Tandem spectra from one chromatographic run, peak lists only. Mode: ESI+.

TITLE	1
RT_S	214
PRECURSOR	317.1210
m/z        Abundance
=====================
300.1225   282
287.1055   271
273.1011   248
272.0979   447
264.1030   606
240.1140   253
240.0994   366
238.1234   536
237.1145   227
236.1104   843
236.1009   438
220.1098   300
219.1034   257
218.1006   739
208.1164   255
198.1374   279
198.1285   266
195.1019   394
188.0663   257
180.0797   317
146.0626   876
146.0558   246
145.0860   271
144.0808   999
139.0775   299
132.0786   332
130.0640   474
114.0570   227

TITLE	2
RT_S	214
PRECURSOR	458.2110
m/z        Abundance
=====================
430.2293   194
427.7004   212
415.2603   393
415.1712   185
414.2487   472
381.1602   157
381.1344   170
345.2233   188
255.1947   209
242.1463   209
210.1889   999
210.1811   338
199.1780   384
192.1862   327
187.1124   182
185.1728   344
185.0952   194
184.1139   182
181.0494   290
175.1161   181
130.0874   157
127.0400   236
116.0671   203
110.1016   239
86.0998    534
86.0927    166
84.0798    228
70.0700    200

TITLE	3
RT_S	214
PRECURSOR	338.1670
m/z        Abundance
=====================
322.0845   105
311.1054   124
281.0938   160
274.1858   126
266.1693   103
256.1891   310
235.0688   134
213.1488   126
208.0726   154
189.1046   113
187.0307   136
177.0820   103
170.0367   97
162.0591   149
153.0923   103
146.0631   124
141.0987   182
139.0869   140
136.0858   139
136.0774   139
135.0802   999
130.0389   271
123.0507   99
112.1173   221
112.1105   489
110.0702   126
104.1049   107
100.0773   127

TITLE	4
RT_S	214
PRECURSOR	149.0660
m/z        Abundance
=====================
134.0717   85
133.0623   148
132.0460   133
129.0411   87
128.0658   123
127.0596   92
127.0506   194
117.0704   83
116.0612   346
116.0562   102
115.0626   280
115.0541   885
107.0701   95
107.0474   140
106.0755   170
106.0681   165
105.0696   369
104.0563   107
103.0600   92
98.0167    118
93.0744    113
91.0611    580
91.0525    999
89.0442    100
80.0286    94
79.0582    145
79.0545    320
77.0376    454

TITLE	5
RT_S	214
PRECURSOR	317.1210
m/z        Abundance
=====================
300.1235   228
265.1021   103
264.1087   112
254.1292   135
244.1433   310
244.1323   171
240.1057   365
238.1334   128
238.1239   161
237.1142   183
236.1103   999
234.1200   106
220.1094   136
218.1022   248
198.1294   387
195.1047   102
194.0980   204
188.0734   290
181.0839   101
180.0837   177
155.0699   144
146.0624   392
144.0876   236
144.0781   610
132.0807   154
114.0555   163
108.0794   101
104.1074   110

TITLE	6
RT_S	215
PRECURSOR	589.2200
m/z        Abundance
=====================
196.0716   60
195.0654   999

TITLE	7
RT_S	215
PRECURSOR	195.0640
m/z        Abundance
=====================
193.0887   162
193.0740   318
181.0908   126
173.0694   154
169.0681   196
168.0820   285
168.0737   137
168.0620   168
167.0854   124
167.0745   668
167.0671   661
167.0605   857
166.0637   139
154.0629   112
142.0704   288
141.0749   101
141.0645   103
140.0582   131
140.0485   370
139.0541   130
135.0928   154
131.0823   124
122.1039   102
116.0624   251
115.0591   934
115.0529   999
114.0531   93
93.0409    88

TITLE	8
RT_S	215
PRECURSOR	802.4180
m/z        Abundance
=====================
802.4215   999
793.4379   28
792.9183   20
774.4585   21
767.9093   17
767.4062   28
749.2966   18
743.2181   19
740.2684   16
676.3624   18
660.0417   20
649.2313   17
631.8466   36
602.2911   20
593.2506   23
591.6660   27
584.2673   16
583.2697   38
510.6146   16
499.2462   19
455.1764   17
439.2987   25
438.2676   61
435.0889   19
432.2133   23
430.1822   23
386.0761   18
310.1836   19

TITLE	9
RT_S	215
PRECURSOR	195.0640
m/z        Abundance
=====================
193.0763   204
178.0670   69
168.0906   162
168.0785   252
167.0765   250
167.0615   591
156.0679   61
155.0762   127
154.0625   93
153.0549   66
144.0909   87
143.0809   63
142.0633   213
141.0590   202
140.0561   285
140.0481   235
139.0633   56
128.0532   57
127.0551   67
118.0830   50
116.0647   62
116.0566   82
115.0655   162
115.0532   999
109.0730   118
107.0569   57
89.0360    56
77.0369    52

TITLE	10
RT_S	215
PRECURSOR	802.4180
m/z        Abundance
=====================
802.4263   999
786.2807   26
785.2466   28
771.1611   39
743.2413   27
739.3206   25
730.0227   28
707.7527   35
694.3073   29
677.3186   37
657.9586   26
657.7734   28
640.7651   27
586.1539   37
584.2722   31
540.1644   24
522.1820   29
509.1651   27
501.2446   29
470.0876   36
439.2069   30
438.2709   66
414.1550   28
406.1353   33
387.1718   24
323.2141   43
227.1609   37
115.0895   29

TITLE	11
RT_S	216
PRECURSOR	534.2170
m/z        Abundance
=====================
486.2590   61
475.1616   201
432.1381   53
431.1397   140
431.1247   89
416.1476   70
415.1414   266
413.1223   410
372.1357   47
372.1208   148
371.1121   732
360.2012   41
337.1824   133
336.1920   144
321.0984   529
319.1653   52
276.1222   48
247.1094   42
231.0728   42
226.0850   75
225.0931   146
225.0777   999
207.0672   112
191.0736   104
173.1268   40
171.1139   48
143.0354   47
129.1016   46

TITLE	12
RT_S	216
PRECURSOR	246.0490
m/z        Abundance
=====================
230.0894   174
229.0739   322
213.0862   177
200.1333   174
189.1504   177
187.1045   192
172.1183   340
161.0943   206
159.0975   174
156.0842   188
151.0847   329
146.0968   206
144.0930   192
139.0564   279
133.1036   239
132.0425   177
130.0746   253
129.0759   264
129.0676   199
125.0994   199
123.0812   271
115.0558   221
111.0795   999
109.0629   300
106.0686   177
97.0680    192
93.0738    398
91.0567    197

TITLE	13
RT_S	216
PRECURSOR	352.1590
m/z        Abundance
=====================
334.2120   64
306.1896   85
293.1897   66
288.1729   106
283.1091   80
236.1665   155
212.0731   60
207.1192   76
176.0807   66
176.0690   70
173.0398   89
172.0353   58
170.0661   119
156.0804   999
154.0942   88
154.0845   205
149.1060   87
149.0647   62
144.0445   95
128.0663   75
120.0826   71
114.0931   66
111.0739   112
110.0759   531
110.0685   796
109.1032   113
108.0867   114
108.0794   102

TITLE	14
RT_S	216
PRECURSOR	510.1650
m/z        Abundance
=====================
447.1909   118
434.2102   145
386.7256   129
363.1516   137
355.1159   129
349.1364   306
348.1347   999
317.1568   113
312.1073   115
303.0223   172
300.0824   115
275.1185   995
274.1219   188
274.0876   118
273.1047   138
272.0696   118
215.0764   166
187.1130   139
172.0895   388
171.0940   249
156.0754   139
146.0588   603
145.0620   121
129.1017   139
127.0416   118
120.0840   123
118.0636   110
104.1083   137

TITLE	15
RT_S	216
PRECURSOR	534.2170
m/z        Abundance
=====================
534.2193   223
517.2713   73
486.2495   72
475.1628   221
431.1330   68
415.1614   61
415.1407   404
414.1203   80
413.1288   324
372.1221   295
371.1259   309
371.1114   360
337.1882   122
336.1760   161
321.0995   604
319.1632   62
316.1594   120
277.1228   83
226.0915   70
226.0801   149
225.0749   999
213.1620   83
208.0757   103
207.0759   209
207.0639   218
181.0522   85
175.1185   60
130.0480   58

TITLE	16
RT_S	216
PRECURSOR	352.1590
m/z        Abundance
=====================
352.1573   52
306.2307   46
293.0813   51
270.1554   43
263.0657   62
252.0745   61
249.0806   69
239.1406   85
215.0968   49
206.1187   46
190.0913   51
182.1259   49
176.0671   51
157.0821   89
156.0830   310
156.0718   92
154.0926   103
154.0820   46
147.0908   42
120.0796   80
117.0543   55
114.1022   44
111.0795   42
110.0719   999
109.0323   51
108.0813   113
105.0724   109
95.0658    76

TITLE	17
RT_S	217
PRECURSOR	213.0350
m/z        Abundance
=====================
196.0966   75
195.0918   806
168.0735   34
168.0619   75
167.0602   999
140.0500   221
115.0564   58

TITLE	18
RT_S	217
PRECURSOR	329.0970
m/z        Abundance
=====================
284.2008   45
256.1303   37
210.1087   59
185.1681   110
175.0595   51
174.0546   999
171.1614   36
171.1494   206
168.0833   42
160.0494   52
160.0349   78
159.0337   626
154.1320   43
144.0799   48
143.0359   95
131.0383   72
126.0908   43
122.0965   37
112.1137   36
110.0721   142
109.1061   47
105.0715   39
86.0979    49
86.0916    50
84.0808    47
72.0885    81
72.0848    172
72.0780    194

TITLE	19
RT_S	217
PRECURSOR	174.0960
m/z        Abundance
=====================
174.0971   84
172.1143   69
160.1163   60
160.1090   126
160.1009   95
159.1065   697
159.0989   322
158.1051   333
158.0952   999
157.0973   120
146.0736   119
145.0839   65
144.0843   280
144.0751   123
143.0696   57
142.0768   152
141.0695   74
133.1044   216
133.0153   81
131.0876   157
131.0785   75
131.0647   133
130.0648   83
117.0724   129
105.0686   95
91.0564    272
70.0714    76
70.0658    93

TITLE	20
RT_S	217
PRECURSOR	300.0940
m/z        Abundance
=====================
282.1429   245
254.1196   329
240.1087   433
240.0985   343
236.1179   278
236.1059   876
222.0891   367
220.1248   291
218.0963   350
209.0796   270
208.1133   512
205.1715   270
205.0886   427
195.1015   460
194.0998   947
192.0800   236
182.0974   489
181.0940   394
181.0839   436
180.0813   948
170.1553   346
141.0286   403
136.0422   240
130.0681   999
129.0710   358
118.0669   282
95.0851    308
91.0549    308

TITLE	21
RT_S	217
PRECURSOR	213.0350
m/z        Abundance
=====================
196.0955   92
195.0917   999
168.0632   44
167.0611   610
140.0505   116

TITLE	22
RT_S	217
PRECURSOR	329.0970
m/z        Abundance
=====================
313.0682   75
257.1383   88
256.1385   184
254.0035   101
222.1830   105
211.0957   103
185.1703   79
183.1021   79
174.0569   944
171.1552   402
171.1440   129
164.0373   82
159.0342   888
145.1052   68
143.0433   130
136.0784   89
128.0838   71
127.0607   99
123.0811   118
119.0540   96
115.0830   80
114.0955   79
112.1093   85
111.0912   71
109.1045   80
93.0748    83
88.0452    116
72.0805    999

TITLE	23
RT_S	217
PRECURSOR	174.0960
m/z        Abundance
=====================
174.0920   55
160.1190   43
160.0992   67
159.1033   940
158.1048   384
158.0950   999
144.0834   328
143.0825   100
142.0834   88
142.0770   107
141.0760   47
133.1061   123
133.0983   111
131.0845   161
131.0719   75
131.0389   62
130.0662   51
129.0793   72
128.0598   54
119.0861   147
116.0626   85
116.0509   38
115.0505   58
105.0720   167
102.0461   41
91.0559    124
70.0725    54
70.0645    109

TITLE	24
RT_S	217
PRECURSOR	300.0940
m/z        Abundance
=====================
254.1172   155
240.1452   167
240.1051   512
237.1115   299
236.1085   575
222.0957   340
220.1216   191
220.1126   275
219.1107   191
218.0985   580
212.1089   348
210.1301   211
208.0742   172
198.1317   248
195.1030   243
194.1008   323
182.0913   153
181.0924   385
180.0822   999
173.0859   211
169.0883   355
168.0898   248
168.0801   300
167.0766   185
155.0696   160
146.1029   190
130.0670   596
98.0982    151

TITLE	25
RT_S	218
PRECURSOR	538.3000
m/z        Abundance
=====================
538.2941   68
318.0970   31
230.1234   110
229.1192   999
211.1433   75
197.1331   41
183.1510   39

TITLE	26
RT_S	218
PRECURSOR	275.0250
m/z        Abundance
=====================
243.0373   31
243.0237   68
242.0226   935
215.0329   59
214.0268   999
188.0443   57
186.0304   83
159.0450   45
158.0375   445
142.0376   44

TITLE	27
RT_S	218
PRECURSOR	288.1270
m/z        Abundance
=====================
242.1137   127
230.1185   999
224.1409   117
219.0976   173
208.0773   109
200.1463   178
189.1420   111
184.1137   619
174.0563   185
173.0699   146
170.0917   143
159.1077   162
158.0949   109
148.1134   117
137.0324   209
136.1173   127
133.0700   122
131.0475   342
127.0791   236
121.0643   132
120.0912   178
109.0667   135
107.0533   148
103.0551   305
91.0569    255
91.0492    182
84.0823    162
82.0638    168

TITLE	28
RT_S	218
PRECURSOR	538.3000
m/z        Abundance
=====================
521.1884   31
385.1832   36
379.0838   31
374.1107   44
322.2104   51
318.1055   35
282.1173   30
230.1286   56
230.1179   49
229.1200   999
211.1452   123
200.0841   39
182.1191   33
169.1348   47
146.1159   35
146.0589   38
132.0727   40
132.0645   75
94.0678    35

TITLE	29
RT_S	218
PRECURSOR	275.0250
m/z        Abundance
=====================
260.0311   53
243.0264   103
242.0226   712
215.0387   47
215.0272   65
214.0268   999
186.0318   169
159.0416   49
158.0364   530
131.0504   64
102.0481   33

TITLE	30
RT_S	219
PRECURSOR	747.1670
m/z        Abundance
=====================
747.1743   482
586.1265   196
585.1218   999

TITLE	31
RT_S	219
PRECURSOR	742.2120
m/z        Abundance
=====================
517.1340   72
401.1354   59
401.1185   76
391.0649   83
384.1182   167
383.1121   879
357.1282   36
276.0562   57
275.0562   999
231.0668   43
155.0681   31
123.0461   35

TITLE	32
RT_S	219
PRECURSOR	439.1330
m/z        Abundance
=====================
421.2126   80
340.2610   111
331.1014   80
325.1492   81
318.1225   81
312.1611   86
294.1081   111
293.1167   174
293.1016   999
287.1531   101
280.0861   80
279.1329   83
234.1254   91
231.1504   80
229.1196   82
226.0914   104
218.1160   89
213.1347   103
213.1260   139
200.0415   86
188.1025   124
174.0765   110
170.0645   85
156.0673   94
116.0754   107
114.0558   355
109.0366   86
84.0872    104

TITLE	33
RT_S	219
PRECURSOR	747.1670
m/z        Abundance
=====================
747.1750   394
586.1266   172
585.1215   999

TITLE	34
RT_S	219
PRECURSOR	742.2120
m/z        Abundance
=====================
518.1416   31
517.1371   80
401.1308   69
401.1194   157
391.0894   30
384.1302   47
384.1123   154
383.1347   92
383.1137   899
357.1309   32
276.0618   68
275.0564   999
155.0707   52

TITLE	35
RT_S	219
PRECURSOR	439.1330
m/z        Abundance
=====================
376.1286   100
357.1949   114
319.1736   147
318.1191   130
294.1018   260
293.1002   999
262.1461   110
242.1570   108
229.1136   94
214.0907   106
213.1358   198
188.0986   155
187.0618   112
174.0745   123
130.9700   97
128.0831   149
128.0718   279
121.0685   112
117.0730   127
114.0563   650
112.0899   110
110.0741   114
109.0286   169
97.0327    89
91.0546    121
86.1024    134
72.0850    95
68.0582    99

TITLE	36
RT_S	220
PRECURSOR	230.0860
m/z        Abundance
=====================
216.1075   37
216.0429   110
216.0325   194
215.1041   48
215.0942   220
215.0363   45
214.0863   76
196.0671   40
186.1240   42
186.0913   38
185.1121   57
184.0761   54
170.0609   62
159.1060   47
142.0398   40
136.0764   999
135.0818   39
131.0498   42
120.0447   136
117.0576   87
115.0554   114
114.0577   38
109.0546   87
108.0479   38
107.0521   90
103.0589   37
79.0566    45
77.0410    73

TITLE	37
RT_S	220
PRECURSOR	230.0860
m/z        Abundance
=====================
230.0854   79
216.0461   65
216.0332   344
215.1197   64
215.1058   140
215.0944   399
215.0835   85
214.0910   118
197.0672   121
188.0558   81
186.1296   89
182.0536   93
172.0705   102
160.0480   95
142.0725   70
136.0777   999
135.0836   126
132.0872   74
132.0539   106
130.0774   76
121.0474   71
120.0788   65
120.0433   75
117.0659   143
109.0514   241
107.0544   94
93.0625    64
86.1036    67

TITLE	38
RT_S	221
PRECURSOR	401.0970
m/z        Abundance
=====================
383.1153   320
369.0991   324
351.0865   335
350.0794   271
323.0966   588
291.0678   294
290.0553   298
265.0940   503
263.0649   367
248.1381   239
247.0780   242
241.1062   253
238.0979   257
237.0824   258
227.1786   571
219.0927   438
218.1656   279
202.0502   297
200.1936   562
199.1833   999
195.0864   257
181.0529   283
175.1186   407
173.0778   378
133.0859   272
104.1125   430
86.1023    551
86.0963    797

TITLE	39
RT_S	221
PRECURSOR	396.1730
m/z        Abundance
=====================
380.1659   271
326.1151   226
292.1454   207
280.1707   213
274.1316   914
256.1201   205
235.0995   202
232.1297   233
224.0020   403
221.0664   159
205.0728   277
187.0583   258
186.1218   169
173.0945   185
156.0777   274
130.0937   341
130.0869   967
130.0436   162
128.0713   303
127.0422   232
121.0768   350
110.0676   483
109.1091   175
109.0290   246
105.0694   446
97.0343    188
70.0654    999
70.0610    268

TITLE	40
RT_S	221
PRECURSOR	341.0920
m/z        Abundance
=====================
327.0856   175
324.1254   185
282.1489   204
280.1097   139
249.0589   198
228.1578   168
223.2224   155
214.1944   155
207.0892   145
199.1821   471
193.1212   231
180.1004   211
179.1067   158
168.0389   168
157.0805   155
156.1023   195
154.0996   155
134.0975   145
121.0977   168
119.0868   148
116.0721   999
115.0996   162
112.0642   145
110.0993   148
109.0621   143
104.1089   224
86.0951    300
70.0642    284

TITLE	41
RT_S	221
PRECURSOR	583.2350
m/z        Abundance
=====================
583.2341   999
566.2734   497
565.4393   513
524.2562   362
496.2669   568
486.1728   836
466.2371   339
461.1589   379
454.1932   339
453.3457   513
451.2691   576
451.1133   394
451.0818   386
408.1778   394
374.2198   347
360.1414   347
357.2909   363
354.2542   473
336.2305   489
331.1753   426
314.0650   394
276.1300   371
251.1067   457
227.1133   331
216.0652   323
181.0646   434
174.0493   347
114.0974   986

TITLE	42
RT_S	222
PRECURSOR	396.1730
m/z        Abundance
=====================
368.1862   152
337.1300   139
298.0520   141
280.1016   146
275.1375   188
274.1340   212
256.1194   165
240.0076   191
239.9963   583
229.0696   139
224.0033   549
187.0563   152
184.0783   157
167.0757   139
156.0865   191
156.0762   261
149.0245   223
136.0828   152
130.0864   999
130.0508   139
128.0686   278
110.0687   374
107.0828   154
105.0739   593
103.0587   144
85.0659    191
84.0800    219
70.0647    787

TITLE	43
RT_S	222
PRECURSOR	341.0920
m/z        Abundance
=====================
300.1728   214
284.0981   209
266.0806   144
259.0789   158
249.2052   186
240.1998   138
226.1258   124
222.1940   183
221.0798   124
206.0918   130
204.1113   127
188.0703   152
180.0791   144
162.0622   146
161.1089   130
157.1132   152
142.0921   125
135.0820   144
129.0358   158
123.0812   203
116.0725   999
105.0798   183
100.9975   124
86.1019    152
86.0967    284
83.0656    135
81.0589    135
70.0642    212

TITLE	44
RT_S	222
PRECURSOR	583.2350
m/z        Abundance
=====================
574.7523   401
566.4299   999
566.2894   329
478.0671   358
470.3657   484
470.2621   358
454.1241   616
451.1018   509
429.1097   337
423.1249   337
397.2462   437
362.7147   373
357.1815   337
345.1089   681
325.1399   387
319.1101   394
291.1278   351
286.1651   365
259.1621   322
237.0911   444
207.0776   377
189.1296   329
181.0877   315
170.1270   322
133.0952   315
124.0925   380
118.0782   358
104.1091   406

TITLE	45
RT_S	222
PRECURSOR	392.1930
m/z        Abundance
=====================
377.0935   97
328.2242   136
310.9787   99
310.1283   144
279.1378   87
261.1174   146
244.1075   270
238.0621   115
233.1400   174
233.1274   123
215.1384   400
202.1371   223
185.1747   87
183.1140   132
181.1045   180
180.1051   999
175.1190   99
169.1377   229
152.1036   115
146.0662   93
145.0801   91
141.1121   113
135.0821   130
132.0854   91
123.0790   89
113.0602   113
86.0995    286
86.0949    175

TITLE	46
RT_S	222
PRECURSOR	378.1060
m/z        Abundance
=====================
360.2099   88
319.1372   92
317.1240   334
316.1183   999
301.1006   122
301.0876   116
288.1272   233
270.1136   324
249.1305   72
243.2932   72
242.1197   153
242.0919   74
229.1030   188
191.1310   88
187.0896   95
187.0778   156
184.0749   83
176.0695   90
169.0767   162
168.0779   81
164.0699   86
160.0864   78
159.0914   210
159.0779   110
156.0778   270
130.0678   136
118.0712   71
118.0641   150

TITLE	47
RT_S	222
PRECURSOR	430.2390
m/z        Abundance
=====================
413.1815   102
373.1324   66
372.1160   104
299.1826   89
274.0770   137
271.1196   66
255.1554   84
254.1517   280
228.1291   71
201.1349   63
198.1418   86
188.0985   98
186.0972   456
186.0844   999
183.1156   120
177.0335   67
173.1342   108
169.0655   104
169.0593   316
160.0749   72
158.0906   164
144.0983   79
141.0668   114
131.0494   65
129.0974   77
120.0838   76
86.0990    221
86.0946    174

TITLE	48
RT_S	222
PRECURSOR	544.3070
m/z        Abundance
=====================
526.2519   43
512.2409   33
494.2212   56
411.1060   67
331.2065   33
330.2037   718
323.0930   44
312.1999   89
312.1841   41
280.0818   38
233.1517   52
228.1368   32
215.1389   69
212.1510   34
211.1471   999
190.0552   36
187.1445   119
184.1557   56
183.1611   72
183.1483   436
127.1201   33

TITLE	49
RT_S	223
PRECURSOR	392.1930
m/z        Abundance
=====================
374.2107   96
308.1770   109
302.1083   124
280.1283   145
279.1421   160
276.0593   227
270.1939   231
259.0540   100
256.1283   96
234.1239   141
231.0623   113
222.0563   98
215.1486   608
215.1322   288
197.1378   115
196.1088   122
191.0819   197
182.0854   132
180.1016   999
154.0848   105
141.1068   295
136.0801   182
135.1165   96
124.0607   103
108.1295   150
107.0553   124
86.0978    386
86.0915    114

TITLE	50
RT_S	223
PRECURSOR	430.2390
m/z        Abundance
=====================
411.2278   71
296.0778   79
285.1352   104
254.1498   221
248.1714   104
245.1319   77
245.0888   75
243.1044   86
239.1401   79
217.1133   76
209.1754   75
201.0203   127
200.1388   134
187.0925   102
186.0887   999
169.0614   259
160.0819   79
159.1135   112
158.0933   94
157.1392   84
152.0339   84
149.0796   89
145.0623   72
144.0771   76
141.0614   105
86.0981    338
82.0650    69
70.0651    112

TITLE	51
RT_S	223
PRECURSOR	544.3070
m/z        Abundance
=====================
527.2582   70
526.2531   52
430.9138   56
425.2014   52
411.1258   80
351.0821   72
346.2008   50
331.2188   131
331.2027   216
331.1906   57
330.2050   999
323.1020   72
313.1962   81
312.1934   118
259.0912   61
256.1378   56
248.1396   76
234.1665   61
233.1546   76
229.1578   78
215.1398   174
212.1482   155
211.1441   986
211.1142   57
186.0924   89
185.1098   77
183.1505   946
120.0834   55

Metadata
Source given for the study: cover crops
Study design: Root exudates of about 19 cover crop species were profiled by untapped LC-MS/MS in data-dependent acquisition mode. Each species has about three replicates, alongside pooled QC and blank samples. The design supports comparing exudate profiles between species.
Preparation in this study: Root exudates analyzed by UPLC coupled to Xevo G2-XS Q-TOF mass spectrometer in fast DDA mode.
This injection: material: root exudate
Title: CoverCrop RootExudates LCMS/MS DDA
Tags: cover crops
